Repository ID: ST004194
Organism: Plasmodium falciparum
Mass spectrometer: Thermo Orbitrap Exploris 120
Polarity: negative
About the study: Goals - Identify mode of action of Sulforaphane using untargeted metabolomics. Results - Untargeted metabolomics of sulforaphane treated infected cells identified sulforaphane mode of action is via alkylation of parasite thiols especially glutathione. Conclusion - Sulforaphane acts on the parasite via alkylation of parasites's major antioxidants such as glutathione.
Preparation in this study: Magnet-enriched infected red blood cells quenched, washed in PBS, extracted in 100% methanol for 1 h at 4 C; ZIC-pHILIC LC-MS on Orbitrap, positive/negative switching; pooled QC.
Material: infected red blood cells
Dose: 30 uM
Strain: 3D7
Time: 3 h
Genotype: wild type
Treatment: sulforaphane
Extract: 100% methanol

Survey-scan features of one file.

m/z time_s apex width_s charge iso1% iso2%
211.134 187 1.1e5 26 - - -
753.528 187 9.8e4 20 - - -
277.145 187 7.6e4 9 - - -
94.178 187 6.8e4 6 - - -
564.536 188 2.2e5 53 - - -
257.155 188 1.5e5 16 - - -
255.226 188 1.1e5 10 - - -
84.841 188 9.5e4 27 - - -
311.223 188 8.6e4 6 - - -
582.342 189 2.2e5 25 - - -
541.334 189 8.7e4 14 - - -
173.118 190 4.3e5 14 - - -
177.092 190 1.3e5 15 - - -
500.279 190 1.1e5 19 - - -
309.280 190 6.9e4 5 - - -
728.524 191 2.3e5 53 - - -
791.592 191 2.3e5 77 - - -
821.535 191 1.7e5 5 - - -
820.530 191 1.6e5 25 - - -
226.181 191 1.5e5 18 - - -
731.544 191 9.7e4 26 - - -
189.132 191 8.4e4 18 - - -
85.172 191 8.2e4 30 - - -
809.575 191 8.2e4 20 - - -
281.239 192 1.4e5 23 - - -
583.345 192 9.5e4 16 - - -
93.020 192 8.0e4 9 - - -
130.931 193 3.3e5 57 - - -
478.294 193 1.8e5 26 - - -
439.256 193 1.8e5 13 - - -
542.347 193 1.4e5 16 - - -
585.361 193 9.4e4 13 - - -
452.278 194 4.0e5 19 1 24 -
249.171 194 1.0e5 12 - - -
985.747 194 7.4e4 12 - - -
223.134 194 6.7e4 7 - - -
480.310 195 1.7e5 24 - - -
161.045 195 1.1e5 10 - - -
570.378 195 8.5e4 15 - - -
556.326 196 4.8e5 21 1 30 -
155.108 196 2.7e5 17 - - -
141.092 196 2.6e5 8 - - -
540.331 196 2.3e5 22 - - -
284.114 196 2.3e5 10 - - -
164.072 196 1.9e5 12 - - -
675.487 196 1.3e5 6 - - -
476.278 196 9.2e4 7 - - -
222.077 196 6.6e4 7 - - -
341.114 197 1.3e5 9 - - -
182.009 197 1.1e5 15 - - -
85.029 197 8.8e4 67 - - -
421.227 197 7.7e4 9 - - -
74.025 197 6.9e4 6 - - -
224.093 197 5.2e5 10 - - -
526.315 197 2.5e5 17 1 25 -
448.307 197 2.1e5 11 1 42 -
94.402 197 7.3e4 24 - - -
790.559 198 7.3e4 5 - - -
163.076 199 2.2e5 8 - - -
196.984 199 1.7e5 62 - - -
132.929 199 1.6e5 61 - - -
406.184 199 1.6e5 8 - - -
391.285 199 1.4e5 13 - - -
110.025 199 9.3e4 9 - - -
331.130 200 1.5e5 6 - - -
955.689 200 1.3e5 13 - - -
512.299 200 6.9e4 6 - - -
255.114 201 4.9e5 6 1 15 -
268.083 201 2.3e5 5 - - -
137.027 201 1.9e5 8 - - -
192.067 201 1.3e5 20 - - -
271.166 201 1.2e5 6 - - -
165.041 202 3.3e5 194 - - -
590.331 202 2.6e5 5 - - -
606.326 202 2.4e5 5 - - -
75.278 202 1.6e5 9 - - -
185.118 202 1.4e5 29 - - -
197.082 202 1.1e5 5 - - -
82.167 202 8.6e4 6 - - -
757.552 203 7.1e5 6 1 41 -
171.103 203 6.2e5 11 - - -
213.113 203 3.4e5 5 - - -
215.092 203 2.9e5 6 - - -
648.336 203 2.9e5 5 - - -
159.066 203 2.1e5 5 - - -
201.113 203 1.8e5 5 - - -
183.102 203 1.7e5 6 - - -
269.103 203 1.5e5 7 - - -
771.568 203 1.2e5 4 - - -
127.076 203 1.1e5 5 - - -
81.059 203 9.4e4 4 - - -
225.113 203 8.3e4 5 - - -
316.657 204 7.7e5 4 - - -
454.231 204 6.8e5 3 - - -
391.209 204 6.7e5 3 - - -
468.246 204 6.3e5 4 - - -
254.103 204 6.0e5 4 - - -
370.235 204 5.3e5 3 - - -
407.280 204 5.2e5 5 - - -
189.113 204 4.3e5 4 - - -
625.321 204 4.2e5 3 - - -
464.302 204 3.8e5 5 - - -
408.225 204 3.8e5 4 - - -
413.241 204 3.6e5 4 - - -
134.061 204 3.4e5 4 - - -
241.144 204 3.3e5 4 - - -
227.129 204 3.2e5 5 - - -
273.134 204 3.0e5 4 - - -
259.119 204 2.9e5 5 - - -
240.088 204 2.9e5 4 - - -
287.150 204 2.9e5 5 - - -
639.344 204 2.7e5 5 - - -
157.087 204 2.5e5 5 - - -
229.156 204 2.5e5 5 - - -
227.092 204 2.5e5 5 - - -
199.098 204 2.5e5 5 - - -
229.144 204 2.4e5 4 - - -
243.124 204 2.4e5 5 - - -
180.067 204 2.4e5 5 - - -
564.316 204 2.3e5 4 - - -
210.077 204 2.2e5 3 - - -
187.097 204 2.0e5 6 - - -
196.061 204 1.9e5 7 - - -
257.103 204 1.9e5 5 - - -
674.316 204 1.8e5 4 - - -
257.139 204 1.8e5 5 - - -
99.009 204 1.7e5 7 - - -
285.134 204 1.6e5 5 - - -
271.119 204 1.6e5 5 - - -
171.066 204 1.6e5 5 - - -
241.108 204 1.6e5 9 - - -
245.139 204 1.6e5 4 - - -
226.108 204 1.6e5 5 - - -
239.092 204 1.4e5 6 - - -
245.103 204 1.4e5 4 - - -
345.109 204 1.3e5 5 - - -
301.166 204 1.3e5 6 - - -
217.108 204 1.3e5 5 - - -
215.129 204 1.3e5 5 - - -
229.108 204 1.3e5 6 - - -
257.151 204 1.3e5 5 - - -
299.150 204 1.2e5 4 - - -
169.087 204 1.2e5 15 - - -
361.223 204 1.2e5 4 - - -
211.097 204 1.1e5 8 - - -
225.124 204 1.1e5 116 - - -
231.087 204 9.1e4 5 - - -
717.484 204 8.8e4 10 - - -
173.082 204 7.9e4 35 - - -
438.236 205 3.4e5 5 - - -
470.226 205 2.4e5 4 - - -
547.317 205 1.8e5 5 - - -
213.077 205 1.6e5 8 - - -
440.252 205 1.5e5 4 - - -
591.345 205 1.5e5 4 - - -
170.082 205 1.4e5 14 - - -
143.071 205 1.2e5 33 - - -
157.051 205 9.1e4 22 - - -
417.199 206 1.4e5 10 - - -
209.045 206 1.0e5 5 - - -
143.035 206 8.9e4 30 - - -
187.061 206 8.6e4 14 - - -
695.508 207 2.4e5 12 1 46 -
143.916 207 1.6e5 5 - - -
306.077 207 1.1e5 59 - - -
424.220 207 8.1e4 9 - - -
562.521 208 7.3e4 39 - - -
116.929 209 1.4e5 15 - - -
267.114 210 8.5e4 33 - - -
254.221 210 7.3e4 68 - - -
169.098 211 1.7e5 54 - - -
96.970 212 9.5e4 42 - - -
93.019 212 7.3e4 14 - - -
310.130 213 1.2e5 27 - - -
130.087 213 8.7e4 33 - - -
85.949 213 7.0e4 22 - - -
820.530 214 9.2e4 37 - - -
833.519 214 8.9e4 33 - - -
198.077 214 6.9e4 9 - - -
191.020 214 6.6e4 42 - - -
187.007 217 3.8e5 30 - - -
281.259 217 8.7e4 44 - - -
683.490 217 6.5e4 19 - - -
201.124 217 7.1e4 36 - - -
802.560 217 6.9e4 47 - - -
101.024 218 1.3e5 147 - - -
278.221 218 7.2e4 53 - - -
824.547 218 6.8e4 51 - - -
128.035 219 1.2e5 157 - - -
255.242 219 8.9e4 19 - - -
612.529 220 1.2e5 57 - - -
648.630 220 8.4e4 6 - - -
809.575 220 8.2e4 101 - - -
93.020 220 7.6e4 19 - - -
609.510 220 6.6e4 39 - - -
136.040 221 2.4e5 54 - - -
758.571 222 1.1e5 78 - - -
330.252 222 7.4e4 61 - - -
190.054 223 1.8e5 21 - - -
281.239 223 8.9e4 22 - - -
359.125 223 7.7e4 31 - - -
116.072 223 7.3e4 89 - - -
681.531 225 1.0e5 50 - - -
711.521 226 9.1e4 37 - - -
84.009 226 8.4e4 68 - - -
93.001 226 7.5e4 81 - - -
327.233 226 7.2e4 94 - - -
713.474 227 2.6e5 4 - - -
157.051 228 7.4e4 47 - - -
647.466 228 6.6e4 64 - - -
377.135 229 6.7e4 47 - - -
255.241 232 7.0e4 16 - - -
71.014 233 1.1e5 85 - - -
713.536 233 6.7e4 68 - - -
125.900 234 1.4e5 56 - - -
164.035 234 1.3e5 61 - - -
125.899 235 8.8e4 57 - - -
93.020 235 8.1e4 11 - - -
255.224 236 7.9e4 85 - - -
417.199 236 7.0e4 24 - - -
649.505 236 6.8e4 19 - - -
102.056 237 1.1e5 105 - - -
469.340 238 1.1e5 39 - - -
633.602 238 7.7e4 43 - - -
255.242 241 8.5e4 25 - - -
832.608 242 7.7e4 84 - - -
103.040 244 8.4e4 48 - - -
134.865 244 7.2e4 58 - - -
91.040 245 7.1e4 98 - - -
93.020 246 7.0e4 17 - - -
255.226 246 6.7e4 39 - - -
724.528 247 7.3e4 35 - - -
648.631 248 8.0e4 5 - - -
119.035 249 7.4e4 37 - - -
618.583 250 2.8e5 138 - - -
793.561 250 2.2e5 128 - - -
689.537 250 8.3e4 68 1 48 -
283.256 252 2.0e5 47 - - -
632.635 252 1.6e5 74 - - -
353.049 252 1.4e5 34 - - -
566.552 252 1.1e5 68 1 42 -
769.559 253 1.9e5 94 - - -
105.936 253 9.9e4 56 - - -
281.239 253 8.6e4 47 - - -
874.616 253 7.0e4 104 - - -
93.020 255 7.0e4 8 - - -
639.558 256 1.4e5 83 - - -
132.868 256 1.3e5 54 - - -
792.557 257 4.7e5 90 - - -
283.256 257 2.0e5 19 - - -
639.511 257 1.2e5 68 - - -
281.259 257 8.5e4 15 - - -
255.242 257 7.4e4 25 - - -
672.630 259 9.1e4 75 - - -
295.264 259 8.5e4 89 - - -
648.621 261 2.0e5 68 - - -
619.587 261 1.4e5 66 - - -
281.241 261 1.2e5 6 - - -
651.521 261 1.1e5 68 - - -
79.726 261 9.7e4 138 - - -
1010.751 262 2.1e5 67 - - -
1033.748 262 1.0e5 76 - - -
94.402 262 8.4e4 104 - - -
94.290 264 2.0e5 74 - - -
779.580 264 1.8e5 92 - - -
138.056 264 1.2e5 38 - - -
645.602 265 3.9e5 80 - - -
700.529 265 2.1e5 131 - - -
1036.767 265 8.6e4 70 - - -
281.259 265 8.4e4 14 - - -
665.537 266 6.9e5 90 - - -
768.555 266 3.6e5 148 - - -
82.505 266 1.0e5 102 - - -
984.736 267 1.0e5 77 - - -
727.548 267 7.5e4 47 - - -
640.561 267 7.2e4 62 - - -
295.182 267 6.8e4 38 - - -
620.600 269 1.1e5 60 - - -
666.540 269 3.1e5 94 - - -
983.732 269 1.6e5 70 - - -
632.599 269 1.4e5 83 - - -
1007.732 272 1.2e5 83 - - -
648.631 273 1.2e5 58 - - -
71.847 273 1.0e5 75 - - -
667.543 273 8.3e4 40 - - -
778.577 274 3.6e5 104 - - -
730.540 274 2.9e5 105 - - -
780.590 274 6.7e4 65 - - -
745.559 275 7.3e5 102 - - -
93.020 275 6.8e4 7 - - -
283.256 276 2.0e5 5 - - -
752.556 276 1.4e5 39 1 49 -
1035.763 276 1.2e5 79 - - -
701.533 276 1.1e5 73 - - -
985.748 277 2.0e5 81 - - -
1037.779 277 1.3e5 71 - - -
92.022 279 7.4e4 153 - - -
295.183 280 8.2e4 16 - - -
1038.783 280 9.2e4 65 - - -
633.639 281 7.5e4 66 - - -
860.603 281 7.0e4 58 - - -
1011.763 282 4.4e5 86 - - -
94.290 283 1.8e5 14 - - -
1012.767 285 3.1e5 84 - - -
283.256 285 1.5e5 13 - - -
731.543 285 1.3e5 106 - - -
1008.736 285 8.9e4 86 - - -
1009.748 286 3.0e5 84 - - -
746.562 287 2.0e5 105 - - -
1034.751 289 7.6e4 79 - - -
728.560 290 1.6e5 75 - - -
255.242 290 6.6e4 17 - - -
91.176 291 2.5e5 64 - - -
986.751 291 1.3e5 61 1 42 -
1039.794 292 9.1e4 57 - - -
283.256 292 1.3e5 22 - - -
649.635 292 9.0e4 58 - - -
415.183 293 9.3e4 62 - - -
1013.773 294 1.4e5 71 1 42 -
829.608 294 8.6e4 90 1 50 -
770.568 295 7.0e4 27 - - -
255.224 295 6.9e4 79 - - -
130.051 297 7.7e4 135 - - -
392.760 298 6.9e4 8 - - -
121.041 298 6.8e4 106 - - -
863.621 299 1.2e5 55 - - -
862.618 302 2.0e5 74 - - -
642.576 314 1.2e5 67 - - -
702.512 315 1.1e5 23 - - -
93.021 321 7.2e4 17 - - -
279.191 322 1.0e5 17 - - -
702.513 323 1.1e5 35 - - -
77.014 325 7.5e4 29 - - -
93.001 325 6.8e4 17 - - -
313.078 325 1.8e5 80 - - -
641.573 326 2.3e5 75 - - -
85.029 329 6.9e4 64 - - -
114.936 331 8.0e5 12 - - -
77.013 332 2.3e5 65 - - -
185.112 332 6.7e4 80 - - -
293.187 333 7.6e4 16 - - -
199.134 333 6.7e4 141 - - -
132.929 334 2.3e5 37 - - -
293.165 334 7.7e4 42 - - -
194.869 334 7.0e4 30 - - -
277.145 335 1.2e5 55 - - -
182.010 335 6.6e4 21 - - -
279.180 336 4.4e5 81 - - -
283.256 336 8.9e4 15 - - -
206.163 336 6.8e4 48 - - -
213.186 336 9.8e4 72 - - -
405.263 337 1.0e5 32 - - -
293.187 337 8.7e4 8 - - -
339.185 337 7.3e4 46 - - -
93.020 337 7.1e4 5 - - -
791.555 337 6.8e4 8 - - -
113.024 337 6.7e4 24 - - -
214.833 337 6.6e4 35 - - -
108.996 339 1.2e5 74 - - -
857.519 339 6.7e4 37 - - -
279.191 340 1.1e5 27 - - -
175.098 340 8.0e4 23 - - -
379.753 340 7.9e4 22 - - -
133.087 341 2.7e5 11 - - -
209.155 341 8.3e4 33 - - -
806.498 342 1.0e5 55 - - -
240.059 342 6.5e4 70 - - -
782.498 343 2.7e5 62 - - -
130.931 344 4.9e5 37 - - -
220.147 344 1.6e5 58 - - -
394.270 344 1.5e5 9 - - -
222.085 345 7.1e4 45 - - -
277.177 346 6.7e4 17 - - -
205.160 346 3.8e5 70 - - -
393.262 346 9.8e4 16 - - -
277.194 346 7.1e4 37 - - -
230.155 347 1.1e5 46 - - -
496.307 348 1.1e5 53 - - -
461.160 348 8.0e4 25 - - -
93.020 348 7.7e4 11 - - -
153.992 348 7.5e4 39 - - -
165.041 350 3.3e5 129 - - -
135.971 350 2.6e5 25 - - -
495.323 350 2.0e5 49 - - -
293.165 350 8.1e4 28 - - -
756.483 350 7.5e4 20 - - -
329.288 350 7.0e4 39 - - -
235.134 350 6.6e4 48 - - -
144.965 351 2.1e5 66 - - -
404.761 351 1.5e5 38 - - -
189.132 351 1.3e5 41 - - -
382.206 351 1.2e5 46 - - -
207.012 351 8.3e4 28 - - -
280.183 351 8.2e4 24 - - -
157.051 351 7.6e4 47 - - -
250.145 351 7.3e4 49 - - -
314.140 351 7.1e4 29 - - -
236.105 352 8.0e5 67 1 18 -
400.253 352 3.9e5 51 - - -
780.483 352 7.4e4 39 - - -
